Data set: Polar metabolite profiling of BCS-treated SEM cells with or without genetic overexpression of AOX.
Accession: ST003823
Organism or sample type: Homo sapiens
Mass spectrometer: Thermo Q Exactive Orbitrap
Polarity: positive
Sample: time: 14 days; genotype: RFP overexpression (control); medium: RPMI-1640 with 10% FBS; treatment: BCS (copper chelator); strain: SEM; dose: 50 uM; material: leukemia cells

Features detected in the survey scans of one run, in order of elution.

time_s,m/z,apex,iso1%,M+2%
313,200.175,4.5e4,-,-
313,297.133,4.0e4,-,-
313,434.331,3.9e4,-,-
313,202.034,3.7e4,-,-
313,328.010,3.5e4,-,-
314,414.065,6.2e4,-,-
314,332.999,4.7e4,-,-
317,414.232,1.3e5,-,-
317,544.033,5.5e4,-,-
317,221.137,4.8e4,-,-
317,330.006,3.9e4,-,-
317,247.226,3.5e4,-,-
319,123.080,1.1e5,-,-
319,413.774,1.0e5,-,-
319,71.085,4.3e4,-,-
320,418.007,2.3e5,-,-
320,139.050,3.9e4,-,-
320,215.138,3.4e4,-,-
322,414.977,1.7e5,-,-
322,252.996,3.4e4,-,-
323,379.970,2.9e5,-,-
323,414.226,1.5e5,-,-
323,173.092,1.1e5,-,-
323,172.141,3.5e4,-,-
325,413.966,4.0e5,-,-
325,413.781,1.6e5,-,-
325,398.008,6.5e4,-,-
326,90.547,3.1e5,-,-
326,90.545,1.1e5,-,-
326,459.973,5.2e4,-,-
326,332.148,4.0e4,-,-
326,151.111,3.8e4,-,-
328,413.942,9.6e4,-,-
328,760.952,4.8e4,-,-
329,396.977,2.3e5,-,-
329,417.995,2.2e5,-,-
329,90.108,1.4e5,-,-
329,413.950,1.3e5,-,-
329,414.218,9.7e4,-,-
329,810.003,8.8e4,-,-
